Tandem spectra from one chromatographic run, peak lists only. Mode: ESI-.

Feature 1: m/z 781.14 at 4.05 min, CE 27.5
770.35(1158)
769.42(723)
768.78(1566)
767.80(517)
766.83(667)
766.01(666)
764.05(804)
760.96(430)
755.86(474)
744.74(646)
721.22(560)
663.94(2686)
663.02(10000)
653.98(495)
648.67(461)
647.85(424)
441.55(1056)
421.70(670)

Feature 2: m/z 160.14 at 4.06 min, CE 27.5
160.13(908)
159.17(10000)

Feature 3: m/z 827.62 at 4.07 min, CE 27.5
815.65(2200)
811.66(548)
780.05(465)
779.28(1149)
767.44(466)
756.93(2228)
756.12(10000)
747.43(709)
742.04(503)
741.02(1429)
493.85(460)
484.06(891)
473.71(487)

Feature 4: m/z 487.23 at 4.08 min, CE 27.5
470.37(1542)
469.24(9019)
468.26(2125)
464.82(1033)
443.27(2167)
442.18(1212)
415.12(915)
413.23(800)
411.98(1925)
408.55(990)
401.67(1109)
388.93(1103)
340.05(1008)
324.21(10000)
323.57(3921)
316.31(1896)
189.11(904)
167.03(2161)

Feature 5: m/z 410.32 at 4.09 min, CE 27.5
393.23(2061)
392.16(10000)
367.23(399)
366.22(1681)
282.28(1035)
281.23(7725)
127.90(1904)

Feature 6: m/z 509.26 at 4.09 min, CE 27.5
492.31(2910)
491.23(10000)
474.30(436)
473.22(1144)
390.27(1010)
389.29(3589)

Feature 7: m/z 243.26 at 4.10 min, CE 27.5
78.87(10000)

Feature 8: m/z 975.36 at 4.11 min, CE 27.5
567.32(3806)
487.29(10000)

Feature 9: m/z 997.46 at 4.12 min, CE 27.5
590.36(428)
589.27(10000)
509.21(2595)

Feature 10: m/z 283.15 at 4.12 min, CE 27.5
266.22(352)
265.20(4851)
222.28(529)
221.19(10000)

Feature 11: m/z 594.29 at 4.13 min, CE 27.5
577.29(3459)
576.25(10000)
515.41(1021)
514.29(3306)
497.46(1277)
496.30(5635)

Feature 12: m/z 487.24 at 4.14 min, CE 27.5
470.24(3848)
469.24(8496)
468.23(6172)
444.20(6143)
443.03(1891)
442.15(4324)
427.10(2979)
397.25(3582)
391.11(2747)
382.15(1831)
369.41(3755)
366.33(2732)
359.44(2808)
357.45(2791)
331.16(1948)
324.31(10000)
323.19(3284)
314.58(2932)

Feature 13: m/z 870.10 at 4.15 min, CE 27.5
857.94(10000)
857.25(960)
855.92(1447)
855.02(2507)
854.25(2070)
853.52(5254)
852.01(723)
851.24(734)
850.62(2473)
849.94(1155)
836.60(3105)
828.89(687)
820.58(757)
814.55(776)
810.71(724)
810.03(1177)
807.00(1334)
802.81(2489)

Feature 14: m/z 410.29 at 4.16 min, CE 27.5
393.30(1686)
392.23(10000)
367.28(301)
366.31(1160)
282.19(1415)
281.15(8135)
127.99(1826)

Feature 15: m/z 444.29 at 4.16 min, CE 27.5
427.32(2063)
426.14(10000)
414.27(321)
401.41(1606)
400.25(5400)
382.26(629)
354.30(909)
316.20(1389)
315.14(6655)
314.18(1970)
271.25(2064)
194.07(309)
145.95(3455)
127.96(3442)

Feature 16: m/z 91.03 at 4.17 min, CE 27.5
90.93(10000)
88.95(310)
70.88(1011)
58.92(703)

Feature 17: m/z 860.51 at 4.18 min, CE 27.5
843.26(6870)
842.47(2458)
841.38(7432)
836.26(2700)
829.64(2524)
822.13(10000)
819.54(2515)
818.59(2822)
814.84(2406)
807.37(3784)
797.79(2322)
797.06(2710)
785.73(2321)
750.56(2485)
749.22(1797)
748.34(5562)
728.34(3521)
675.32(2202)

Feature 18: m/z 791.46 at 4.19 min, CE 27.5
777.51(969)
776.69(6104)
770.73(743)
766.94(10000)
766.32(4666)
760.85(385)

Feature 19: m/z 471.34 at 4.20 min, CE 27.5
454.34(1057)
453.31(3835)
428.31(1171)
427.24(6187)
414.42(1149)
410.30(834)
409.24(4304)
397.47(2935)
396.31(10000)
378.30(462)
365.35(379)
357.30(811)
356.29(2483)
353.42(901)
352.30(3992)
339.24(756)
334.29(438)
321.19(364)

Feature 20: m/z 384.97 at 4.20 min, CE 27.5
306.10(2377)
305.09(10000)

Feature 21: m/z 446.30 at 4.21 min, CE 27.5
429.15(2371)
428.11(10000)
407.06(641)
403.30(1182)
402.24(4534)
400.92(313)
384.27(416)
318.22(309)
317.20(1231)
274.07(456)
273.17(2249)
262.13(384)
146.04(840)
128.03(2417)

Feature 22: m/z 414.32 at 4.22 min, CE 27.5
397.35(2712)
396.24(10000)
371.30(815)
370.21(3796)
357.34(861)
355.16(525)
353.32(1351)
352.22(6743)
340.42(1281)
339.29(5903)
338.09(314)
334.10(354)
321.25(1161)
278.22(326)
277.28(849)

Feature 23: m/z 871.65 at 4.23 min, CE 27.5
861.60(5625)
859.10(890)
855.91(10000)
854.31(1730)
852.81(1389)
852.04(6006)
851.33(3081)
849.84(1670)
846.58(1097)
845.68(4827)
827.64(1155)
817.35(1489)
798.01(2034)
788.13(3154)
782.25(2688)
778.02(878)
772.81(1025)
772.06(4897)

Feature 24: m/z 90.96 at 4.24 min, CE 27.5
90.93(10000)
89.01(479)
71.02(850)
59.00(550)

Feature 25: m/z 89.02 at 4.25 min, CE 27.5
88.94(10000)
87.96(475)

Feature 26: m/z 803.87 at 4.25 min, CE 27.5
794.05(3701)
790.12(1703)
789.36(10000)
788.04(3997)
783.95(2947)
783.22(2632)
779.53(8599)
777.58(1224)
774.28(656)
773.43(5225)
769.44(801)
767.22(1257)
764.21(867)
763.37(4287)
744.94(1077)
734.99(794)
725.62(749)
724.97(1104)

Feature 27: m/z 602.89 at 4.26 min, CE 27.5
591.86(10000)

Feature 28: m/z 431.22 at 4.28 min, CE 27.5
413.17(602)
412.22(2418)
391.24(501)
388.27(590)
387.32(983)
386.07(558)
370.48(357)
368.53(629)
358.20(367)
343.30(410)
327.08(401)
325.26(662)
304.05(4951)
288.25(759)
243.89(641)
161.98(396)
161.06(2032)
160.02(10000)

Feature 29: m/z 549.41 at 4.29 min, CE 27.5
532.37(1464)
531.44(4949)
488.43(2399)
487.40(6514)
464.44(2373)
463.38(10000)

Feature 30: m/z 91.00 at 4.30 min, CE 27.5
91.01(10000)
88.86(464)
70.96(786)
59.04(543)

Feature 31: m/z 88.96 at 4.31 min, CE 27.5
88.89(10000)

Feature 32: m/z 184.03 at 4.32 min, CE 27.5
184.25(1086)
167.06(2510)
164.91(4360)
164.04(1003)
155.02(1156)
154.02(527)
153.04(1021)
141.00(1149)
139.90(1743)
139.01(10000)
125.01(820)
121.00(795)
112.94(503)
108.80(801)
98.89(597)
97.15(648)
88.92(7979)
68.94(1020)

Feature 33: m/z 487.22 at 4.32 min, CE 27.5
470.19(2053)
469.32(9893)
468.57(5830)
467.66(3364)
455.08(2703)
453.99(1942)
452.32(1565)
446.30(2568)
444.18(3462)
443.14(7065)
442.22(5020)
415.27(1802)
383.29(3157)
361.23(10000)
345.42(1765)
318.24(2216)
289.17(6577)
286.35(1653)

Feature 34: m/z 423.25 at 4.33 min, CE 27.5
407.20(1934)
406.07(1533)
405.10(10000)
404.08(2291)
390.03(1232)
380.18(2355)
379.17(2891)
378.44(2996)
362.20(953)
360.22(1447)
359.04(916)
357.27(765)
345.42(887)
334.29(1443)
266.99(754)
202.91(834)
166.86(1932)
154.02(9346)

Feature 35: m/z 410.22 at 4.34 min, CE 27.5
392.15(1185)
391.18(475)
367.14(307)
366.13(1677)
365.06(981)
282.29(1847)
281.15(10000)
252.02(343)
154.10(380)
145.94(349)
128.00(4668)

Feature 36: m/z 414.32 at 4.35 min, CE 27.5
397.42(2190)
396.29(10000)
378.20(526)
371.47(538)
370.23(4282)
369.30(490)
357.43(792)
355.20(799)
353.34(1548)
352.24(5581)
341.13(441)
340.34(1406)
339.34(6016)
334.20(618)
322.18(445)
321.33(1938)
320.60(409)
277.51(380)

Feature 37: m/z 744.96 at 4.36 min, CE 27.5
735.87(1509)
735.01(10000)
729.20(306)
709.62(549)
703.90(844)
700.47(351)
699.73(496)
697.59(335)

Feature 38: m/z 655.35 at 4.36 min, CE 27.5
639.19(3594)
638.25(2103)
636.93(4136)
636.04(3147)
632.28(2239)
612.39(2142)
611.41(10000)
610.42(2896)
609.58(4482)
569.65(3284)
565.93(2495)
564.17(4431)
559.39(4241)
536.77(3171)
535.06(2578)
465.13(3330)
303.17(4919)
261.24(2322)

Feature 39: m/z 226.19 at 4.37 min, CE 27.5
185.08(912)
184.04(10000)
183.01(465)
182.08(606)
180.93(301)
166.92(381)

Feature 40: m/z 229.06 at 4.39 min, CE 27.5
211.00(432)
188.83(1393)
184.72(717)
167.00(700)
155.01(715)
111.12(10000)

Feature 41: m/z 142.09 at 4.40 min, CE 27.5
142.18(10000)
133.07(116)
127.14(197)
125.01(64)
123.01(93)
113.96(71)
112.95(244)
101.10(50)
99.11(105)
98.03(272)
96.97(152)
84.71(109)
71.01(151)

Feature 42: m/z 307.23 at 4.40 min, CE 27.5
289.13(716)
279.03(622)
263.08(729)
262.14(1477)
261.12(8335)
260.16(1860)
259.05(10000)
257.17(328)
233.15(555)

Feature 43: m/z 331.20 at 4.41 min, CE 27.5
314.27(757)
313.13(3557)
288.28(1510)
287.12(10000)
270.18(1223)
269.12(6040)
253.24(474)
244.15(606)
243.20(2805)
189.08(551)
161.99(3530)

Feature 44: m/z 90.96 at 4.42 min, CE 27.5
90.97(10000)
88.96(453)
70.98(799)
58.95(410)

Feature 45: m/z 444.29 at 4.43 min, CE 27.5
427.23(3352)
426.31(10000)
425.69(1127)
401.21(1902)
400.26(4941)
399.59(1261)
382.34(461)
353.92(825)
338.32(414)
316.39(695)
315.28(4407)
314.18(1830)
271.25(2299)
261.33(323)
225.12(323)
181.00(579)
146.04(8428)
128.02(4353)

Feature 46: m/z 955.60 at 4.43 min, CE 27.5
940.86(348)
940.10(793)
938.69(656)
937.69(10000)
936.43(714)
934.65(1168)
933.88(1385)
932.46(839)
931.55(1031)
929.11(2063)
928.46(323)
922.84(392)

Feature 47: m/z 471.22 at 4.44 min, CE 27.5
454.17(3259)
453.40(2505)
452.77(2825)
442.08(945)
441.28(1780)
438.95(1860)
438.04(1674)
430.24(1506)
426.46(10000)
425.51(1259)
383.42(1710)
365.31(1410)
356.24(1434)
341.23(1000)
333.31(1567)
321.14(1284)
315.35(2379)
154.09(2338)

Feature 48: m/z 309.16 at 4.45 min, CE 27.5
292.30(828)
291.18(5786)
265.22(324)
248.23(1191)
247.22(10000)

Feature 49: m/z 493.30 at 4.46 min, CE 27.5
476.27(2771)
475.20(10000)
473.79(381)
449.45(426)
388.51(419)
374.42(672)
373.31(2559)

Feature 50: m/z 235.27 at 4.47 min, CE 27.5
235.12(1074)
220.19(5239)
219.21(2664)
216.99(2083)
208.25(477)
194.19(612)
192.16(917)
190.95(5806)
180.06(582)
179.13(764)
178.22(1274)
176.23(727)
175.01(675)
170.16(648)
163.14(568)
136.99(619)
78.95(10000)
61.07(560)

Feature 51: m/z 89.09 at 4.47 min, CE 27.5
88.88(10000)

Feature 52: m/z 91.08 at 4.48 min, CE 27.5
90.97(10000)
88.98(279)
70.99(663)
60.96(113)
59.00(642)

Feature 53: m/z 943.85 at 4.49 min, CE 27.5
924.41(763)
921.56(1011)
909.70(743)
907.51(1024)
879.72(743)
871.31(1981)
870.44(2380)
852.36(670)
851.26(950)
848.79(1512)
789.46(972)
762.19(792)
761.20(5244)
621.36(3289)
620.40(10000)
619.71(1539)
618.39(3135)
492.28(901)

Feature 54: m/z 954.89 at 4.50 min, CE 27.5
945.44(491)
940.22(1017)
939.23(334)
937.77(10000)
937.05(3142)
934.77(833)
933.88(2793)
931.88(301)
931.23(1225)
929.57(796)
928.59(1696)
925.04(604)
922.29(592)
882.02(447)
834.50(336)
643.40(472)
642.37(1234)
618.34(693)

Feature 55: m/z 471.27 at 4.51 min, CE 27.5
454.31(1611)
453.33(10000)
452.29(1124)
427.34(1072)
426.19(442)
408.18(716)
397.31(386)
313.48(355)

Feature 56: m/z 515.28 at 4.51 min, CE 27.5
498.33(2944)
497.20(10000)
412.41(775)
411.23(2800)
393.21(415)

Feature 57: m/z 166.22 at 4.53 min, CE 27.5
166.01(7354)
157.66(1376)
157.03(7178)
151.96(515)
150.87(696)
149.97(572)
148.94(10000)
147.94(639)
138.12(754)
136.92(3672)
135.89(2207)
122.95(5459)
120.97(2605)
96.96(758)
87.88(338)

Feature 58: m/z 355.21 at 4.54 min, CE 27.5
338.17(1202)
337.14(8506)
312.36(1998)
311.17(10000)
310.19(3181)
309.20(7690)
308.29(1245)
307.13(5415)
305.30(1779)
294.17(926)
283.28(1962)
281.11(2517)
279.18(1157)
269.38(1176)
204.99(1376)
190.95(1436)
177.10(1174)
163.01(942)

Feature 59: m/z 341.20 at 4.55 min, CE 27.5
323.26(365)
298.19(1520)
297.09(1814)
241.17(486)
223.11(10000)

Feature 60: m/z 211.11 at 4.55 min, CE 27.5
167.10(4707)
154.05(10000)

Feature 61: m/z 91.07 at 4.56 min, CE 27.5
90.98(10000)
88.85(412)
70.95(781)
59.04(547)

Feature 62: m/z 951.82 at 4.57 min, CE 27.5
935.97(361)
930.12(10000)
929.43(323)

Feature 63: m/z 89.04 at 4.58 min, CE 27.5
88.98(10000)
87.97(388)

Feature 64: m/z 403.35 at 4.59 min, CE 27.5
403.00(510)
401.84(378)
385.98(322)
385.13(1178)
384.20(837)
366.19(340)
360.25(483)
359.27(824)
358.23(823)
327.69(317)
301.29(671)
284.25(521)
224.25(519)
223.10(10000)
179.15(900)
161.07(616)
148.75(395)
143.04(1096)

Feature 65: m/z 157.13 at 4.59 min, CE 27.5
157.07(10000)
139.17(52)
112.89(54)

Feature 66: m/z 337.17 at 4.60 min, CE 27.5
319.25(10000)
292.97(332)

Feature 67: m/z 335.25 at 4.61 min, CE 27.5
318.20(311)
317.30(2825)
316.16(435)
299.27(484)
294.89(10000)
291.27(386)
290.09(893)
276.15(492)
275.21(2769)
273.15(814)
272.16(476)
257.21(506)
187.25(586)

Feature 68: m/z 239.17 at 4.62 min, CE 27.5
222.18(316)
221.10(10000)
195.11(562)
177.14(317)
155.11(446)
128.89(7080)

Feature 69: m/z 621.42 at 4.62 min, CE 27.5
604.52(1501)
603.41(4390)
577.36(474)
560.46(1583)
559.55(6284)
536.45(2822)
535.38(10000)

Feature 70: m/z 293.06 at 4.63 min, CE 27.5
236.12(10000)
221.10(2272)

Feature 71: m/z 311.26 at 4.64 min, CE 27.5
294.29(784)
293.15(5000)
250.30(1935)
249.19(10000)

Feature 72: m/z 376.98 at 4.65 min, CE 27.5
358.83(703)
314.96(10000)
293.27(322)

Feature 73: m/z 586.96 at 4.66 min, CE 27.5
570.27(450)
569.29(1019)
568.18(1478)
555.43(529)
554.51(304)
550.25(484)
546.04(486)
543.24(667)
542.26(748)
529.97(305)
524.24(417)
323.37(384)
313.53(376)
293.07(10000)
292.10(5981)
291.21(4583)
236.11(2871)
221.18(3005)

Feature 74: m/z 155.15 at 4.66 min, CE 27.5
155.17(10000)
146.09(114)
137.05(300)
136.07(149)
127.11(490)
125.02(88)
113.02(111)
112.05(136)
111.02(352)
70.91(65)

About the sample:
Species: Rattus norvegicus
Mass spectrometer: Thermo Q Exactive Orbitrap
Run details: material: brain tissue; method: negative mode, reversed phase C18-PFP; chromatography: Reversed phase; ACE Excel 2 C18-PFP (100 x 2.1mm, 2um)
Data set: Cocaine administration and withdrawal
Repository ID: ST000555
